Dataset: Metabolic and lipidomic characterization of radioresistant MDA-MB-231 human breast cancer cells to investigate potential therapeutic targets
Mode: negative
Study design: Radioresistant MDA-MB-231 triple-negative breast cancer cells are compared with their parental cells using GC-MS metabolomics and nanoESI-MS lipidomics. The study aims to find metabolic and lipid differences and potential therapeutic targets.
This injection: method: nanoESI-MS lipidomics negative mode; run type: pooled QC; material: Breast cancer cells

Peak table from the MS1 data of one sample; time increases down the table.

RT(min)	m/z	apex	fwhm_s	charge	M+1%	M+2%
1.50	510.3	4.8e3	4	-	-	-
1.50	784.0	4.6e3	9	-	-	-
1.50	597.1	4.2e3	4	-	-	-
1.50	864.8	3.8e3	2	1	71	-
1.50	810.8	3.1e3	3	-	-	-
1.50	773.6	3.0e3	6	-	-	-
1.50	862.8	2.8e3	2	-	-	-
1.50	607.1	6.1e3	7	-	-	-
1.50	590.4	5.0e3	3	-	-	-
1.50	835.4	4.8e3	1	-	-	-
1.50	757.8	4.7e3	5	-	-	-
1.50	1064.9	3.5e3	10	-	-	-
1.50	630.5	3.5e3	4	-	-	-
1.50	1014.4	3.2e3	9	-	-	-
1.50	1062.4	3.0e3	6	-	-	-
1.50	791.4	3.0e3	6	-	-	-
1.50	616.1	7.2e3	3	-	-	-
1.50	580.2	5.0e3	12	-	-	-
1.50	579.1	3.6e3	12	-	-	-
1.50	599.1	3.1e3	1	-	-	-
1.50	718.9	3.0e3	1	-	-	-
1.50	511.1	5.8e3	13	-	-	-
1.50	761.6	5.7e3	1	-	-	-
1.50	559.9	5.5e3	12	-	-	-
1.50	606.8	5.1e3	14	-	-	-
1.50	613.1	5.0e3	10	-	-	-
1.50	766.5	3.4e3	4	-	-	-
1.51	582.5	6.6e3	8	-	-	-
1.51	593.2	4.7e3	5	-	-	-
1.51	615.4	4.3e3	2	-	-	-
1.51	534.3	4.0e3	1	-	-	-
1.51	577.4	4.0e3	7	-	-	-
1.51	552.2	3.9e3	7	-	-	-
1.51	510.1	3.9e3	17	-	-	-
1.51	1068.4	3.5e3	7	-	-	-
1.51	748.2	3.2e3	1	-	-	-
1.51	835.6	5.8e3	4	-	-	-
1.51	1066.9	4.6e3	3	-	-	-
1.51	792.4	4.1e3	6	1	45	-
1.51	1038.5	4.0e3	5	-	-	-
1.51	509.0	5.7e3	1	-	-	-
1.51	538.4	5.7e3	3	-	-	-
1.51	579.3	4.4e3	4	-	-	-
1.51	507.0	3.0e3	10	-	-	-
1.51	1014.5	2.8e3	6	-	-	-
1.51	578.2	6.8e3	9	-	-	-
1.51	576.2	4.6e3	5	-	-	-
1.51	1012.8	3.0e3	5	-	-	-
1.52	838.5	3.3e3	6	-	-	-
1.52	745.6	3.1e3	4	-	-	-
1.52	1062.8	2.9e3	6	-	-	-
1.52	589.0	5.0e3	13	-	-	-
1.52	556.7	4.6e3	8	-	-	-
1.52	1065.6	3.8e3	2	-	-	-
1.52	598.2	3.7e3	8	-	-	-
1.52	883.6	3.6e3	4	1	64	-
1.52	1030.2	2.8e3	3	-	-	-
1.52	785.2	6.8e3	3	-	-	-
1.52	560.3	4.8e3	2	-	-	-
1.52	613.5	4.4e3	2	-	-	-
1.52	1063.3	4.0e3	6	-	-	-
1.52	581.1	3.6e3	7	-	-	-
1.52	862.6	3.4e3	6	-	-	-
1.52	639.2	3.2e3	9	-	-	-
1.52	1039.0	2.9e3	2	-	-	-
1.52	622.9	2.8e3	6	-	-	-
1.52	748.6	6.0e3	9	-	-	-
1.52	558.5	5.9e3	6	-	-	-
1.52	567.2	5.4e3	7	-	-	-
1.52	600.1	4.0e3	18	1	56	-
1.52	861.8	3.0e3	2	-	-	-
1.52	746.6	2.8e3	10	-	-	-
1.53	887.7	7.1e3	1	-	-	-
1.53	718.6	6.8e3	3	-	-	-
1.53	590.6	4.2e3	7	-	-	-
1.53	773.6	3.1e3	2	-	-	-
1.53	539.0	7.1e3	14	-	-	-
1.53	758.1	6.5e3	8	-	-	-
1.53	606.8	5.9e3	2	-	-	-
1.53	759.3	5.5e3	14	-	-	-
1.53	600.1	4.6e3	10	-	-	-
1.53	757.6	4.0e3	3	-	-	-
1.53	567.6	3.8e3	4	-	-	-
1.53	1065.8	3.7e3	7	-	-	-
1.53	722.6	3.5e3	6	-	-	-
1.53	532.7	3.0e3	2	-	-	-
1.53	548.2	2.8e3	16	-	-	-
1.53	617.0	5.0e3	9	-	-	-
1.53	833.5	4.1e3	7	-	-	-
1.53	598.0	4.0e3	10	-	-	-
1.53	863.3	3.4e3	2	-	-	-
1.53	819.1	3.1e3	1	-	-	-
1.53	641.2	3.0e3	11	-	-	-
1.53	790.4	6.2e3	11	1	48	-
1.53	836.8	3.4e3	1	-	-	-
1.53	820.4	3.1e3	7	1	65	-
1.53	509.1	6.4e3	2	-	-	-
1.53	886.6	5.9e3	4	-	-	-
1.53	606.3	4.9e3	2	-	-	-
1.53	775.6	4.7e3	6	-	-	-
1.53	832.5	4.4e3	3	-	-	-
1.53	615.5	4.0e3	2	-	-	-
1.53	638.0	3.0e3	8	-	-	-
1.53	1070.3	2.8e3	8	-	-	-
1.54	592.3	4.6e3	2	-	-	-
1.54	617.3	3.6e3	2	-	-	-
1.54	792.4	2.9e3	5	-	-	-
1.54	789.4	7.0e3	12	-	-	-
1.54	609.6	5.4e3	5	-	-	-
1.54	560.5	4.4e3	1	-	-	-
1.54	631.3	3.4e3	2	-	-	-
1.54	626.3	2.9e3	3	-	-	-
1.54	612.2	6.5e3	9	-	-	-
1.54	886.6	6.5e3	5	-	-	-
1.54	632.6	4.2e3	4	-	-	-
1.54	889.5	3.1e3	6	-	-	-
1.54	716.5	2.9e3	5	-	-	-
1.54	1011.5	2.8e3	2	1	98	-
1.54	761.6	5.7e3	2	-	-	-
1.54	719.6	4.4e3	4	-	-	-
1.54	1035.6	2.9e3	2	-	-	-
1.54	745.6	2.8e3	6	-	-	-
1.54	631.6	2.8e3	5	-	-	-
1.55	540.1	4.4e3	7	-	-	-
1.55	614.4	4.3e3	1	-	-	-
1.55	614.2	4.2e3	6	-	-	-
1.55	750.6	4.1e3	6	1	51	-
1.55	577.0	3.9e3	7	-	-	-
1.55	569.0	3.4e3	9	-	-	-
1.55	1067.3	3.2e3	2	-	-	-
1.55	749.6	3.2e3	10	-	-	-
1.55	583.8	7.5e3	3	-	-	-
1.55	608.1	6.6e3	4	-	-	-
1.55	567.1	5.5e3	4	-	-	-
1.55	576.0	5.2e3	8	-	-	-
1.55	549.8	4.7e3	4	-	-	-
1.55	810.4	4.1e3	13	1	58	-
1.55	750.6	4.0e3	3	1	52	-
1.55	764.5	3.2e3	6	-	-	-
1.55	812.4	2.9e3	11	-	-	-
1.55	862.8	2.8e3	1	-	-	-
1.55	846.5	2.8e3	4	-	-	-
1.55	616.0	6.6e3	6	1	63	-
1.55	606.9	5.6e3	3	-	-	-
1.55	560.2	4.7e3	1	-	-	-
1.55	819.6	4.4e3	3	-	-	-
1.55	589.2	4.4e3	4	-	-	-
1.55	632.4	3.4e3	2	-	-	-
1.55	642.1	3.3e3	9	-	-	-
1.55	742.6	2.9e3	13	-	-	-
1.55	718.6	6.4e3	3	-	-	-
1.55	592.2	6.1e3	7	-	-	-
1.55	616.3	5.5e3	2	-	-	-
1.55	835.6	5.5e3	4	-	-	-
1.55	577.3	3.6e3	4	-	-	-
1.55	1040.9	3.6e3	2	-	-	-
1.55	804.6	2.9e3	4	-	-	-
1.55	611.2	7.1e3	5	-	-	-
1.55	761.3	6.5e3	5	-	-	-
1.55	550.2	5.2e3	12	-	-	-
1.55	533.1	4.1e3	5	-	-	-
1.55	1012.5	3.8e3	7	-	-	-
1.55	834.8	3.4e3	3	-	-	-
1.55	721.6	3.1e3	2	-	-	-
1.56	1064.8	4.3e3	10	-	-	-
1.56	557.6	3.6e3	3	-	-	-
1.56	775.7	2.8e3	1	-	-	-
1.56	576.0	4.9e3	5	-	-	-
1.56	888.6	4.3e3	6	-	-	-
1.56	1067.1	3.9e3	1	-	-	-
1.56	864.6	3.9e3	5	-	-	-
1.56	818.0	3.7e3	6	-	-	-
1.56	748.0	3.5e3	1	-	-	-
1.56	790.9	2.9e3	2	1	67	-
1.56	806.8	5.0e3	8	-	-	-
1.56	578.6	4.2e3	2	-	-	-
1.56	592.1	5.8e3	7	-	-	-
1.56	594.9	5.7e3	15	-	-	-
1.56	776.9	3.2e3	2	-	-	-
1.56	862.6	2.9e3	6	-	-	-
1.56	509.0	6.8e3	8	-	-	-
1.56	609.4	5.3e3	2	-	-	-
1.56	1040.4	4.2e3	6	-	-	-
1.56	640.0	3.7e3	7	1	62	-
1.56	630.1	3.5e3	8	-	-	-
1.56	766.5	3.5e3	11	-	-	-
1.56	693.6	2.9e3	3	-	-	-
1.56	648.2	2.8e3	6	-	-	-
1.57	805.5	4.7e3	9	-	-	-
1.57	633.0	4.2e3	11	-	-	-
1.57	792.7	3.9e3	1	-	-	-
1.57	883.6	3.1e3	5	-	-	-
1.57	509.6	2.9e3	2	-	-	-
1.57	887.7	6.3e3	1	-	-	-
1.57	863.8	5.1e3	4	-	-	-
1.57	757.7	4.3e3	6	-	-	-
1.57	508.5	3.3e3	3	-	-	-
1.57	789.5	7.2e3	6	-	-	-
1.57	835.5	5.9e3	4	-	-	-
1.57	559.8	5.7e3	13	-	-	-
